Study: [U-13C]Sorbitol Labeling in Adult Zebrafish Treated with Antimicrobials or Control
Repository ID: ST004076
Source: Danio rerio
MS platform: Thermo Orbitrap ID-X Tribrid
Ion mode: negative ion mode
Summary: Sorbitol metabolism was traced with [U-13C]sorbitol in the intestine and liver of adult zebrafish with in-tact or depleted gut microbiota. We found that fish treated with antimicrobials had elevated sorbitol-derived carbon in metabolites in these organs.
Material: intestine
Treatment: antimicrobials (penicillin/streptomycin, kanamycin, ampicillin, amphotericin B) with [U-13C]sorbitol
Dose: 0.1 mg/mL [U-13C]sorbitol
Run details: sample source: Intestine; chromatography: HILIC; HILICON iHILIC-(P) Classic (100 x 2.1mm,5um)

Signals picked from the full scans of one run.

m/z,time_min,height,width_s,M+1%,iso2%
128.826,1.46,2.0e4,4,-,-
262.111,1.46,1.4e4,4,-,-
183.139,1.46,1.3e4,5,-,-
365.117,1.46,1.2e4,3,-,-
308.026,1.46,1.2e4,3,-,-
336.185,1.46,9.3e3,3,-,-
245.139,1.46,7.9e3,4,-,-
334.169,1.46,7.8e3,2,-,-
129.077,1.46,7.3e3,4,-,-
438.196,1.46,6.8e3,3,-,-
169.098,1.46,5.5e3,4,-,-
111.020,1.46,4.7e3,5,-,-
213.113,1.46,4.7e3,4,-,-
352.213,1.46,4.2e3,8,-,-
481.236,1.47,5.2e4,3,30,-
201.113,1.47,3.8e4,5,-,-
414.195,1.47,1.6e4,3,-,-
169.123,1.47,1.6e4,2,-,-
229.144,1.47,1.3e4,7,-,-
733.551,1.47,8.4e3,3,-,-
344.154,1.48,1.1e5,3,18,-
346.133,1.48,8.5e4,6,-,-
543.300,1.48,5.2e4,5,-,-
388.180,1.48,4.0e4,3,-,-
538.320,1.48,2.4e4,2,-,-
191.108,1.48,2.1e4,2,-,-
435.251,1.48,2.0e4,2,-,-
202.079,1.48,2.0e4,21,-,-
248.096,1.48,9.5e4,2,-,-
381.192,1.48,6.3e4,2,-,-
185.118,1.48,5.8e4,4,-,-
73.029,1.48,3.6e4,2,-,-
215.165,1.48,3.1e4,3,-,-
437.268,1.49,5.0e4,3,-,-
177.092,1.49,5.0e4,3,-,-
362.128,1.49,4.8e4,2,-,-
245.049,1.49,3.7e4,2,-,-
332.117,1.49,3.2e4,3,-,-
118.992,1.49,2.8e4,3,-,-
409.236,1.49,2.8e4,3,-,-
433.236,1.49,2.6e4,4,-,-
167.108,1.49,2.1e4,3,-,-
227.129,1.50,1.0e5,16,-,-
545.279,1.50,9.1e4,3,24,-
476.278,1.50,8.9e4,3,-,-
241.144,1.50,8.2e4,5,-,-
192.049,1.50,8.1e4,4,-,-
145.087,1.50,5.9e4,4,-,-
515.269,1.50,5.5e4,2,-,-
438.299,1.50,5.5e4,2,-,-
578.346,1.50,4.5e4,4,-,-
362.164,1.50,4.1e4,4,-,-
447.311,1.50,4.0e4,2,-,-
220.064,1.50,3.9e4,4,-,-
527.268,1.50,3.7e4,4,-,-
243.171,1.50,3.6e4,1,-,-
242.176,1.50,3.1e4,2,-,-
183.102,1.50,3.0e4,4,-,-
530.914,1.50,2.8e4,2,-,-
320.153,1.50,2.7e4,3,-,-
201.149,1.50,2.6e4,2,-,-
199.098,1.50,2.5e4,3,-,-
202.079,1.50,2.0e4,12,-,-
404.175,1.50,1.8e4,6,-,-
79.956,1.50,1.7e4,4,-,-
330.138,1.50,1.3e5,4,-,-
517.284,1.50,8.7e4,3,30,-
207.060,1.50,7.3e4,3,-,-
462.299,1.50,6.2e4,3,-,-
173.423,1.50,5.7e4,4,-,-
582.378,1.50,5.6e4,5,-,-
133.077,1.50,5.6e4,4,-,-
397.186,1.50,5.2e4,3,-,-
133.076,1.50,5.0e4,4,-,-
129.092,1.50,4.6e4,2,-,-
290.106,1.50,3.9e4,4,-,-
115.076,1.50,3.8e4,2,-,-
506.324,1.50,3.7e4,3,-,-
289.102,1.50,3.4e4,3,-,-
189.113,1.50,2.9e4,3,-,-
313.165,1.50,2.1e4,4,-,-
155.071,1.50,1.9e4,14,-,-
364.180,1.50,1.7e4,4,-,-
532.322,1.51,1.3e5,3,-,-
157.087,1.51,1.1e5,5,-,-
580.362,1.51,5.2e4,5,-,-
466.294,1.51,5.0e4,4,-,-
143.071,1.51,4.8e4,9,-,-
159.103,1.51,4.6e4,4,-,-
132.951,1.51,4.5e4,4,-,-
524.278,1.51,4.4e4,4,-,-
304.112,1.51,3.6e4,4,-,-
336.148,1.51,1.9e4,4,-,-
175.097,1.52,2.1e4,9,-,-
151.043,1.52,1.7e4,2,-,-
203.129,1.52,9.1e3,2,-,-
203.092,1.52,9.0e3,10,-,-
180.033,1.53,2.1e4,6,-,-
328.123,1.53,2.1e4,3,-,-
96.970,1.53,1.6e4,5,-,-
188.101,1.53,1.2e4,2,-,-
215.128,1.53,9.7e3,2,-,-
454.284,1.53,8.9e3,3,-,-
248.080,1.53,7.8e3,3,-,-
536.306,1.54,1.2e4,2,-,-
483.116,1.54,7.0e3,2,-,-
121.039,1.54,1.3e4,4,-,-
180.030,1.55,1.7e4,13,-,-
172.098,1.55,1.0e4,7,-,-
467.298,1.55,7.2e3,2,-,-
228.033,1.55,6.7e3,3,-,-
161.045,1.55,5.8e3,2,-,-
234.080,1.56,4.3e4,5,-,-
201.025,1.56,2.2e4,9,-,-
613.303,1.56,2.2e4,6,-,-
190.054,1.56,1.3e4,5,-,-
531.239,1.56,1.1e4,3,-,-
75.009,1.56,1.1e4,5,-,-
125.900,1.56,7.7e3,2,-,-
158.939,1.56,6.1e3,3,-,-
531.524,1.56,4.6e3,2,-,-
203.022,1.56,3.7e3,4,-,-
187.097,1.57,1.2e5,17,-,-
217.003,1.57,1.0e5,9,7,-
174.956,1.57,3.7e4,6,-,-
173.082,1.57,2.9e4,17,-,-
101.024,1.57,1.2e4,13,-,-
465.320,1.57,7.8e3,2,-,-
197.081,1.57,7.0e3,4,-,-
178.051,1.57,6.9e3,5,-,-
128.010,1.57,6.8e3,3,-,-
295.155,1.57,6.0e3,4,-,-
88.041,1.57,5.9e3,2,-,-
231.087,1.57,5.3e3,2,-,-
163.040,1.57,2.1e4,17,13,-
169.098,1.57,9.7e3,8,-,-
161.082,1.57,8.0e3,13,-,-
304.236,1.57,5.3e3,3,-,-
125.900,1.58,8.6e3,3,-,-
127.015,1.58,7.2e3,10,-,-
116.929,1.58,4.5e3,4,-,-
146.046,1.58,4.1e3,3,-,-
147.012,1.58,4.0e3,11,-,-
87.009,1.59,1.1e4,18,-,-
239.128,1.59,9.3e3,10,-,-
147.030,1.59,8.8e3,10,-,-
201.076,1.59,6.1e3,10,-,-
416.022,1.59,3.7e3,6,-,-
123.902,1.60,2.0e4,11,-,-
228.132,1.60,9.4e3,11,-,-
145.050,1.60,7.9e3,5,-,-
173.045,1.60,4.2e3,5,-,-
199.061,1.60,1.4e4,13,-,-
165.055,1.60,5.6e3,6,-,-
189.076,1.60,5.3e3,12,-,-
135.030,1.60,3.7e3,4,-,-
89.024,1.61,1.1e5,8,-,-
117.019,1.61,5.0e3,10,-,-
213.076,1.61,4.9e3,15,-,-
194.045,1.64,5.8e3,9,-,-
531.261,1.64,4.9e3,5,-,-
546.319,1.65,3.7e3,3,-,-
479.298,1.65,3.7e3,2,-,-
173.424,1.66,5.6e3,3,-,-
147.066,1.68,5.0e3,18,-,-
68.996,1.71,6.0e3,4,-,-
157.974,1.71,8.8e3,15,-,-
228.095,1.71,5.3e3,15,-,-
185.009,1.72,7.7e4,15,-,-
131.071,1.73,2.7e4,18,-,-
114.936,1.75,3.6e3,11,-,-
227.092,1.76,4.3e4,16,-,-
89.024,1.77,8.9e4,3,-,-
175.061,1.77,3.0e4,17,-,-
146.966,1.80,6.3e3,9,-,-
101.061,1.80,4.8e3,4,-,-
112.987,1.80,4.2e3,7,-,-
155.005,1.81,4.3e3,8,-,-
155.005,1.83,4.2e3,5,-,-
531.263,1.87,5.8e3,4,-,-
243.171,1.90,3.7e3,4,-,-
253.144,1.90,3.6e3,5,-,-
158.082,1.90,3.5e3,6,-,-
127.001,1.90,4.9e3,6,-,-
554.346,1.91,3.6e4,17,32,-
864.575,1.91,8.1e3,12,-,-
762.584,1.91,4.3e3,3,-,-
134.894,1.92,7.9e3,9,-,-
87.009,1.92,6.2e3,5,-,-
479.298,1.92,5.8e3,13,-,-
761.581,1.92,4.6e3,5,-,-
626.346,1.92,3.7e3,5,-,-
356.171,1.93,3.3e4,12,18,-
582.377,1.93,9.2e3,7,-,-
612.334,1.94,9.8e3,5,-,-
138.020,1.94,7.4e3,2,-,-
465.319,1.94,7.3e3,8,-,-
114.936,1.94,6.1e3,15,-,-
553.282,1.94,5.5e3,6,-,-
212.101,1.94,4.8e3,5,-,-
616.277,1.94,3.9e3,3,-,-
183.139,1.94,3.9e3,2,-,-
121.031,1.94,1.1e4,2,-,-
112.999,1.94,8.5e3,26,-,-
396.087,1.94,8.2e3,5,-,-
578.345,1.94,6.5e3,7,-,-
213.186,1.94,5.7e3,6,-,-
865.578,1.94,5.1e3,8,-,-
502.293,1.94,4.2e3,4,-,-
113.061,1.95,1.6e4,4,-,-
329.152,1.95,7.0e3,4,-,-
143.991,1.95,6.6e3,4,-,-
295.155,1.95,5.2e3,4,-,-
197.081,1.95,4.2e3,4,-,-
74.025,1.95,4.0e3,4,-,-
372.166,1.95,3.5e3,5,-,-
203.129,1.95,3.5e3,6,-,-
94.981,1.96,8.3e4,4,-,-
156.005,1.96,1.1e4,8,-,-
172.958,1.96,9.2e3,8,-,-
188.100,1.96,8.4e3,3,-,-
189.113,1.96,8.0e3,6,-,-
531.371,1.96,7.4e3,4,-,-
112.052,1.96,7.1e3,3,-,-
80.917,1.96,6.7e3,6,-,-
166.053,1.96,6.3e3,6,-,-
819.595,1.96,5.5e3,5,-,-
205.036,1.96,5.4e3,4,-,-
370.169,1.96,4.3e3,4,-,-
303.145,1.96,3.9e3,4,-,-
122.025,1.96,3.8e3,4,-,-
128.035,1.96,1.6e4,10,-,-
121.031,1.96,1.4e4,4,-,-
174.956,1.96,1.2e4,11,-,-
75.009,1.96,8.1e3,3,-,-
132.951,1.96,7.7e3,4,-,-
543.297,1.96,6.1e3,5,-,-
838.560,1.96,5.2e3,7,-,-
165.019,1.96,5.1e3,8,-,-
108.996,1.96,4.6e3,4,-,-
127.040,1.96,4.2e3,4,-,-
355.187,1.96,3.7e3,8,-,-
125.024,1.96,3.6e3,2,-,-
96.970,1.97,7.8e4,12,-,-
532.313,1.97,3.3e4,3,-,-
103.040,1.97,3.1e4,22,-,-
130.944,1.97,1.5e4,14,-,-
496.267,1.97,8.5e3,3,-,-
99.926,1.97,8.1e3,8,-,-
142.051,1.97,7.5e3,8,-,-
82.041,1.97,6.6e3,11,-,-
105.989,1.97,3.6e3,5,-,-
524.300,1.98,5.2e4,14,-,-
613.302,1.98,4.6e4,19,35,-
78.959,1.98,4.4e4,12,-,-
481.313,1.98,3.6e4,20,-,-
180.030,1.98,2.4e4,16,-,-
155.004,1.98,9.5e3,5,-,-
816.576,1.98,8.6e3,15,-,-
169.017,1.98,8.4e3,19,-,-
76.970,1.98,8.2e3,10,-,-
105.019,1.98,8.1e3,6,-,-
228.132,1.98,7.0e3,17,-,-
227.997,1.98,6.7e3,9,-,-
174.899,1.98,6.3e3,6,-,-
99.045,1.98,6.3e3,4,-,-
232.979,1.98,4.5e3,4,-,-
435.252,1.98,4.2e3,6,-,-
437.287,1.99,1.0e4,13,-,-
437.267,1.99,9.7e3,4,-,-
580.363,1.99,7.5e3,10,-,-
494.326,1.99,7.3e3,5,-,-
266.151,1.99,7.2e3,14,-,-
531.173,1.99,4.7e3,6,-,-
271.105,1.99,4.2e3,12,-,-
350.098,1.99,4.0e3,7,-,-
87.045,1.99,3.8e3,9,-,-
241.144,1.99,2.3e4,16,-,-
121.031,1.99,1.9e4,3,-,-
161.045,1.99,7.8e3,6,-,-
135.045,1.99,7.8e3,9,-,-
85.029,1.99,4.9e3,7,-,-
532.333,2.00,2.5e4,17,-,-
818.591,2.00,9.4e3,16,-,-
99.008,2.00,6.9e3,7,-,-
242.966,2.00,6.0e3,10,-,-
72.993,2.00,4.6e3,5,-,-
177.040,2.00,4.5e3,5,-,-
341.161,2.00,3.9e3,3,-,-
296.096,2.00,3.7e3,6,-,-
201.025,2.01,1.4e4,20,-,-
543.300,2.01,8.7e3,4,-,-
506.324,2.01,8.2e3,7,-,-
128.010,2.01,7.7e3,6,-,-
531.523,2.01,7.7e3,14,-,-
116.035,2.01,6.9e3,7,-,-
532.361,2.01,6.2e3,4,-,-
123.980,2.01,5.3e3,19,-,-
438.299,2.01,5.2e3,8,-,-
146.046,2.01,5.1e3,5,-,-
95.025,2.01,4.1e3,3,-,-
270.101,2.01,3.8e4,22,-,-
330.138,2.01,2.8e4,18,-,-
192.049,2.01,2.2e4,14,-,-
304.112,2.01,1.5e4,5,-,-
155.005,2.01,1.2e4,8,-,-
190.054,2.01,1.1e4,3,-,-
264.091,2.01,9.6e3,11,-,-
444.198,2.01,7.8e3,14,-,-
208.062,2.01,5.6e3,5,-,-
178.051,2.01,5.3e3,6,-,-
172.901,2.01,4.8e3,6,-,-
277.156,2.01,3.7e3,6,-,-
466.329,2.01,3.6e3,5,-,-
466.293,2.02,9.0e3,21,-,-
102.056,2.02,8.6e3,7,-,-
421.226,2.02,7.6e3,8,-,-
244.965,2.02,5.6e3,6,-,-
307.954,2.02,5.6e3,6,-,-
518.302,2.02,5.3e3,3,-,-
547.294,2.03,5.5e4,15,-,-
333.091,2.03,4.8e4,18,25,-
153.473,2.03,2.5e4,12,16,-
234.080,2.03,2.0e4,15,-,-
79.956,2.03,6.7e3,8,-,-
166.054,2.03,5.7e3,8,-,-
295.155,2.03,4.1e3,3,-,-
217.003,2.04,7.2e4,20,8,-
132.923,2.04,9.1e3,9,-,-
118.927,2.04,8.7e3,6,-,-
515.268,2.04,8.3e3,12,-,-
256.065,2.04,8.2e3,6,-,-
599.320,2.04,8.1e3,15,-,-
530.915,2.04,7.9e3,7,-,-
177.092,2.04,7.8e3,12,-,-
341.270,2.04,6.0e3,3,-,-
124.040,2.04,4.5e3,12,-,-
120.035,2.04,4.5e3,8,-,-
143.021,2.04,4.3e3,10,-,-
215.056,2.04,3.7e3,6,-,-
452.278,2.04,5.5e4,20,29,-
185.082,2.04,2.4e4,22,-,-
156.998,2.04,2.2e4,19,-,-
290.106,2.04,1.5e4,15,-,-
101.024,2.04,1.2e4,5,-,-
390.294,2.04,9.3e3,6,-,-
199.097,2.04,9.3e3,9,-,-
158.054,2.04,8.4e3,10,-,-
132.868,2.04,7.7e3,7,-,-
340.203,2.04,7.3e3,5,-,-
580.363,2.04,7.1e3,4,-,-
85.999,2.04,6.4e3,13,-,-
289.101,2.04,5.7e3,11,-,-
189.077,2.04,5.0e3,14,-,-
336.148,2.04,4.8e3,7,-,-
231.135,2.04,4.7e3,12,-,-
531.330,2.05,8.7e4,18,-,-
348.102,2.05,6.6e4,19,21,-
500.285,2.05,2.3e4,16,-,-
516.280,2.05,2.2e4,8,-,-
545.279,2.05,1.8e4,13,-,-
228.033,2.05,1.4e4,18,-,-
75.009,2.05,9.8e3,4,-,-
269.248,2.05,5.3e3,19,-,-
530.783,2.05,5.2e3,11,-,-
353.200,2.05,4.5e3,6,-,-
87.045,2.05,4.3e3,7,-,-
212.101,2.05,3.8e3,5,-,-
180.033,2.06,2.8e4,16,-,-
284.267,2.06,2.1e4,16,-,-
88.004,2.06,1.5e4,19,-,-
326.187,2.06,1.5e4,16,-,-
116.072,2.06,1.1e4,7,-,-
465.319,2.06,9.9e3,2,-,-
774.544,2.06,9.9e3,10,46,-
241.217,2.06,9.2e3,16,-,-
328.122,2.06,8.8e3,6,-,-
223.020,2.06,7.0e3,12,-,-
98.025,2.06,6.0e3,10,-,-
109.041,2.06,4.6e3,3,-,-
187.061,2.06,4.3e3,13,-,-
389.164,2.06,4.0e3,14,-,-
133.992,2.06,3.9e3,3,-,-
193.083,2.06,3.5e3,2,-,-
171.102,2.06,5.2e4,21,-,-
500.296,2.06,2.4e4,16,-,-
112.052,2.06,2.1e4,24,-,-
207.059,2.06,2.0e4,14,-,-
185.118,2.06,9.3e3,8,-,-
295.191,2.06,9.1e3,23,-,-
536.303,2.06,8.4e3,9,-,-
213.077,2.06,8.4e3,7,-,-
147.066,2.06,7.3e3,19,-,-
254.049,2.06,7.1e3,5,-,-
750.544,2.06,7.1e3,13,-,-
499.273,2.06,5.7e3,10,-,-
173.045,2.06,5.2e3,8,-,-
283.109,2.06,4.7e3,5,-,-
241.072,2.06,4.3e3,11,-,-
268.031,2.06,4.0e3,12,-,-
